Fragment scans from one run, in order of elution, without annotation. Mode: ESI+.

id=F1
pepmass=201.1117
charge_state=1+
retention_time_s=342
m/z | Height (%)
----- | -----
101.095 | 4
111.092 | 28
129.070 | 96
147.073 | 5
165.105 | 3
183.088 | 100
$$$$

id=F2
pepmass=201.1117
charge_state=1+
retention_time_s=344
m/z | Height (%)
----- | -----
101.126 | 5
111.118 | 33
129.095 | 100
147.064 | 8
183.116 | 100
$$$$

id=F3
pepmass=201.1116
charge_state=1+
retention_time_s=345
m/z | Height (%)
----- | -----
101.065 | 4
111.048 | 28
129.075 | 93
147.057 | 7
183.071 | 100
$$$$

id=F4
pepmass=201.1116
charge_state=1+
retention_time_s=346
m/z | Height (%)
----- | -----
111.105 | 30
129.087 | 100
147.073 | 7
183.120 | 96
$$$$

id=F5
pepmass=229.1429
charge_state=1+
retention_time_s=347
m/z | Height (%)
----- | -----
111.104 | 7
129.102 | 42
141.112 | 5
142.109 | 9
147.069 | 47
193.107 | 11
211.109 | 100
$$$$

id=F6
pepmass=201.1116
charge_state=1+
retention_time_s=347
m/z | Height (%)
----- | -----
101.078 | 5
111.069 | 30
129.095 | 93
147.066 | 6
183.085 | 100
$$$$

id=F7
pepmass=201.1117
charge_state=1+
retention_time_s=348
m/z | Height (%)
----- | -----
111.059 | 32
129.040 | 94
147.032 | 7
183.079 | 100
$$$$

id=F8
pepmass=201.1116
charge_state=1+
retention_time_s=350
m/z | Height (%)
----- | -----
101.079 | 4
111.085 | 27
129.079 | 100
147.075 | 6
183.083 | 95
$$$$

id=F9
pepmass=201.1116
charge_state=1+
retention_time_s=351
m/z | Height (%)
----- | -----
101.135 | 4
111.082 | 28
129.108 | 99
147.153 | 7
183.112 | 100
$$$$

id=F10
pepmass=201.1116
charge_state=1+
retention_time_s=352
m/z | Height (%)
----- | -----
101.091 | 4
111.121 | 31
129.094 | 99
147.082 | 7
183.098 | 100
$$$$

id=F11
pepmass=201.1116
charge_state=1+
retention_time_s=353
m/z | Height (%)
----- | -----
101.094 | 4
111.100 | 29
129.090 | 100
147.099 | 7
165.206 | 3
183.098 | 97
$$$$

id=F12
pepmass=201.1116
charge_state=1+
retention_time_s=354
m/z | Height (%)
----- | -----
101.140 | 4
111.079 | 28
129.078 | 95
147.066 | 7
183.088 | 100
$$$$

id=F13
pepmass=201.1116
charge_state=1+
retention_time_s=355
m/z | Height (%)
----- | -----
111.045 | 26
129.055 | 100
147.087 | 6
183.094 | 100
$$$$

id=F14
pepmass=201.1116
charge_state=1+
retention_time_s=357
m/z | Height (%)
----- | -----
111.078 | 31
129.055 | 98
147.072 | 6
183.093 | 100
$$$$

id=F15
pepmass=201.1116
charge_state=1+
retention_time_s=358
m/z | Height (%)
----- | -----
101.079 | 5
111.110 | 31
129.058 | 95
147.040 | 8
183.088 | 100
$$$$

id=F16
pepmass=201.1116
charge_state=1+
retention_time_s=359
m/z | Height (%)
----- | -----
101.069 | 4
111.067 | 30
129.066 | 100
147.057 | 9
183.065 | 94
$$$$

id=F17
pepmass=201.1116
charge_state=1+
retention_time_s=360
m/z | Height (%)
----- | -----
101.094 | 3
111.098 | 32
129.077 | 100
147.107 | 8
183.083 | 96
$$$$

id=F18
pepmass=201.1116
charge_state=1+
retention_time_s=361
m/z | Height (%)
----- | -----
101.100 | 4
111.079 | 30
129.063 | 97
147.053 | 7
183.095 | 100
$$$$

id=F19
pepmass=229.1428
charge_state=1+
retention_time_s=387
m/z | Height (%)
----- | -----
83.103 | 5
111.097 | 8
129.104 | 41
141.159 | 5
142.065 | 3
147.090 | 51
193.114 | 11
211.153 | 100
$$$$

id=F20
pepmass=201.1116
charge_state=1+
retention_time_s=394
m/z | Height (%)
----- | -----
111.120 | 30
129.101 | 100
147.144 | 7
183.133 | 93
$$$$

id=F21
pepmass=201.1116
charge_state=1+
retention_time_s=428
m/z | Height (%)
----- | -----
111.096 | 29
129.103 | 94
147.124 | 8
183.103 | 100
$$$$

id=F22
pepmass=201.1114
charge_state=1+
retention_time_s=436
m/z | Height (%)
----- | -----
101.097 | 4
111.122 | 29
129.102 | 95
147.089 | 7
183.130 | 100
$$$$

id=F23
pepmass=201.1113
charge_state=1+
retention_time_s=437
m/z | Height (%)
----- | -----
101.114 | 3
111.085 | 29
129.081 | 94
147.088 | 7
183.091 | 100
$$$$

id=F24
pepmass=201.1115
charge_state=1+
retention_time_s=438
m/z | Height (%)
----- | -----
111.125 | 31
129.110 | 100
147.122 | 8
155.051 | 3
183.142 | 100
$$$$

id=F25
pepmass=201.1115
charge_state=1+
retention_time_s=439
m/z | Height (%)
----- | -----
111.121 | 33
129.106 | 100
147.095 | 7
183.108 | 100
$$$$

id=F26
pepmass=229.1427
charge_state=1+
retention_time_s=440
m/z | Height (%)
----- | -----
111.121 | 8
129.103 | 37
141.141 | 5
147.081 | 44
193.131 | 13
211.154 | 100
$$$$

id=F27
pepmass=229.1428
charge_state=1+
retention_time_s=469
m/z | Height (%)
----- | -----
83.102 | 6
111.093 | 8
129.100 | 40
141.100 | 5
147.099 | 50
193.096 | 12
196.997 | 3
211.144 | 100
$$$$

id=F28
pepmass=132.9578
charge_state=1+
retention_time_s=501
m/z | Height (%)
----- | -----
87.057 | 22
88.109 | 8
88.988 | 100
90.010 | 6
91.067 | 4
97.070 | 4
101.029 | 63
105.083 | 15
115.111 | 9
$$$$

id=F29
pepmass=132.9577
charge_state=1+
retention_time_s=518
m/z | Height (%)
----- | -----
87.101 | 19
88.110 | 10
88.997 | 100
101.041 | 67
105.100 | 13
115.115 | 8
$$$$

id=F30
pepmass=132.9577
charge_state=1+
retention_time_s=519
m/z | Height (%)
----- | -----
87.086 | 22
88.072 | 12
88.983 | 100
90.026 | 4
91.100 | 3
101.046 | 71
115.122 | 7
$$$$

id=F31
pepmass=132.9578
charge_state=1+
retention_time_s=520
m/z | Height (%)
----- | -----
87.080 | 20
89.001 | 100
90.011 | 5
97.054 | 4
101.052 | 73
116.152 | 3
$$$$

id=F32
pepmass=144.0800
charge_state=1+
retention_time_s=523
m/z | Height (%)
----- | -----
74.074 | 5
84.113 | 50
100.119 | 7
102.026 | 5
111.143 | 7
112.068 | 84
115.111 | 6
117.073 | 53
118.014 | 5
126.163 | 47
127.083 | 100
$$$$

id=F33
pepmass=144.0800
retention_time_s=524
m/z | Height (%)
----- | -----
98.122 | 29
99.079 | 28
101.097 | 10
102.115 | 12
116.078 | 15
117.088 | 51
126.114 | 14
127.055 | 100
$$$$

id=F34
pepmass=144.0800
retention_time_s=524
m/z | Height (%)
----- | -----
71.079 | 3
88.110 | 5
99.103 | 38
103.083 | 4
111.099 | 6
112.144 | 45
113.103 | 3
116.136 | 17
117.103 | 54
126.151 | 4
127.075 | 100
128.135 | 5
$$$$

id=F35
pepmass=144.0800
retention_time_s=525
m/z | Height (%)
----- | -----
84.104 | 33
85.070 | 3
88.044 | 16
99.129 | 26
102.126 | 19
112.117 | 51
115.123 | 17
116.031 | 3
117.132 | 56
119.086 | 6
125.058 | 3
126.130 | 8
127.068 | 100
130.094 | 12
$$$$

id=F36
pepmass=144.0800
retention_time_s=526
m/z | Height (%)
----- | -----
84.066 | 18
97.093 | 3
99.115 | 23
101.095 | 6
102.052 | 8
112.105 | 38
115.022 | 7
116.981 | 53
118.011 | 4
127.032 | 100
$$$$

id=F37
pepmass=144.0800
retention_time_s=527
m/z | Height (%)
----- | -----
84.119 | 7
99.094 | 29
103.130 | 4
112.146 | 26
115.891 | 16
117.143 | 51
118.142 | 7
126.134 | 13
127.088 | 100
128.036 | 9
$$$$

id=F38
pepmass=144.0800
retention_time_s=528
m/z | Height (%)
----- | -----
88.092 | 7
98.132 | 10
99.055 | 16
112.147 | 23
115.133 | 8
127.169 | 100
$$$$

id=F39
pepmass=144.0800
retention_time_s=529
m/z | Height (%)
----- | -----
85.041 | 4
100.995 | 4
112.150 | 25
126.120 | 5
127.061 | 100
$$$$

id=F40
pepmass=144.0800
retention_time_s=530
m/z | Height (%)
----- | -----
98.135 | 26
99.031 | 15
112.102 | 37
127.082 | 100
$$$$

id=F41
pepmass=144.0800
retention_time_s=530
m/z | Height (%)
----- | -----
101.954 | 4
112.037 | 27
113.091 | 5
127.160 | 100
$$$$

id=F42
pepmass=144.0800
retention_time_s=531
m/z | Height (%)
----- | -----
101.985 | 7
112.099 | 19
117.104 | 20
126.100 | 11
127.022 | 100
$$$$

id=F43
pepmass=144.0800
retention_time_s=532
m/z | Height (%)
----- | -----
98.078 | 28
99.087 | 43
101.097 | 8
102.067 | 4
111.947 | 59
118.139 | 4
126.075 | 5
127.104 | 100
$$$$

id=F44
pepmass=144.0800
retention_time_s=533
m/z | Height (%)
----- | -----
84.077 | 9
99.043 | 28
101.103 | 7
102.053 | 4
112.145 | 26
126.159 | 4
127.075 | 100
$$$$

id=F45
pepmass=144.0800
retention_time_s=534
m/z | Height (%)
----- | -----
99.126 | 20
112.111 | 22
116.138 | 8
126.136 | 7
127.119 | 100
$$$$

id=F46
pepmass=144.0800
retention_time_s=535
m/z | Height (%)
----- | -----
98.107 | 15
101.042 | 4
112.089 | 27
126.156 | 6
127.046 | 100
$$$$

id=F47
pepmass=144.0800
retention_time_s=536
m/z | Height (%)
----- | -----
84.104 | 16
85.009 | 6
98.118 | 31
99.079 | 37
101.110 | 12
112.047 | 47
127.038 | 100
$$$$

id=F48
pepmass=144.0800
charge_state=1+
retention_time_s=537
m/z | Height (%)
----- | -----
84.103 | 12
85.109 | 6
102.113 | 3
112.021 | 32
117.107 | 5
126.131 | 11
127.093 | 100
$$$$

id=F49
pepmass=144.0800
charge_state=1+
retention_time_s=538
m/z | Height (%)
----- | -----
85.024 | 4
99.112 | 25
101.071 | 4
111.090 | 4
112.095 | 28
116.110 | 8
117.091 | 8
126.074 | 10
127.058 | 100
$$$$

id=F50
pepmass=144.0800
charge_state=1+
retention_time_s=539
m/z | Height (%)
----- | -----
84.073 | 16
85.014 | 5
88.103 | 4
98.131 | 16
99.090 | 38
101.040 | 5
102.101 | 5
112.114 | 40
116.131 | 10
117.152 | 6
126.112 | 11
127.059 | 100
$$$$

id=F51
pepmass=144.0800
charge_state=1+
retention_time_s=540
m/z | Height (%)
----- | -----
84.118 | 10
99.094 | 39
101.055 | 4
111.117 | 3
112.099 | 33
117.151 | 5
126.089 | 12
127.035 | 100
$$$$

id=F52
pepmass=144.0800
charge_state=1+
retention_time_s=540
m/z | Height (%)
----- | -----
84.113 | 12
98.114 | 24
99.061 | 34
101.023 | 5
111.088 | 4
112.101 | 37
117.062 | 4
126.099 | 16
127.047 | 100
$$$$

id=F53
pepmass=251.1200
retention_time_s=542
m/z | Height (%)
----- | -----
190.946 | 5
205.069 | 9
207.113 | 6
209.027 | 4
219.014 | 22
223.016 | 100
233.142 | 15
$$$$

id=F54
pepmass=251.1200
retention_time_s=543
m/z | Height (%)
----- | -----
191.128 | 6
205.007 | 11
207.100 | 5
209.032 | 5
218.988 | 24
223.002 | 100
233.107 | 15
237.049 | 3
$$$$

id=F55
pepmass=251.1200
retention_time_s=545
m/z | Height (%)
----- | -----
191.043 | 6
205.003 | 11
207.122 | 5
209.183 | 3
219.004 | 19
223.011 | 100
233.122 | 13
236.916 | 3
$$$$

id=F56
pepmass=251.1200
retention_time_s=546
m/z | Height (%)
----- | -----
190.983 | 4
204.966 | 6
207.129 | 6
209.117 | 3
218.981 | 18
222.973 | 100
233.067 | 11
$$$$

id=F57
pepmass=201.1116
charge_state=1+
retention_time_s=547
m/z | Height (%)
----- | -----
111.056 | 27
129.064 | 90
147.043 | 7
155.084 | 6
169.071 | 9
170.966 | 5
173.118 | 5
183.079 | 100
$$$$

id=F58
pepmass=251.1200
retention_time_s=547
m/z | Height (%)
----- | -----
191.080 | 4
204.975 | 8
207.102 | 5
218.971 | 20
223.034 | 100
233.168 | 10
$$$$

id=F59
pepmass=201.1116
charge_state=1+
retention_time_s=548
m/z | Height (%)
----- | -----
111.090 | 28
129.041 | 88
147.099 | 6
155.055 | 7
157.055 | 4
169.073 | 8
170.979 | 5
173.104 | 4
183.101 | 100
$$$$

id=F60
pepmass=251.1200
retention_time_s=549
m/z | Height (%)
----- | -----
190.991 | 5
205.008 | 8
206.979 | 5
218.994 | 21
223.010 | 100
233.118 | 11
$$$$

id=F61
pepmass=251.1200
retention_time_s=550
m/z | Height (%)
----- | -----
191.001 | 6
205.038 | 7
207.039 | 9
219.007 | 21
223.012 | 100
233.123 | 13
237.075 | 3
$$$$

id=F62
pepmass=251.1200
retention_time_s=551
m/z | Height (%)
----- | -----
191.001 | 5
204.979 | 10
207.110 | 6
209.060 | 5
219.030 | 22
222.991 | 100
233.121 | 15
$$$$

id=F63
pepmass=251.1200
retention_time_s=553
m/z | Height (%)
----- | -----
190.934 | 7
204.989 | 10
207.019 | 6
209.039 | 3
218.969 | 20
223.008 | 100
233.102 | 11
237.013 | 4
$$$$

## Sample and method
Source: Homo sapiens
Instrument: LTQ Orbitrap Velos (Thermo Scientific)
Preparation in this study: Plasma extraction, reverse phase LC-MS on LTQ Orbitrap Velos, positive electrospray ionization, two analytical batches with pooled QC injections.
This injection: material: maternal plasma
Data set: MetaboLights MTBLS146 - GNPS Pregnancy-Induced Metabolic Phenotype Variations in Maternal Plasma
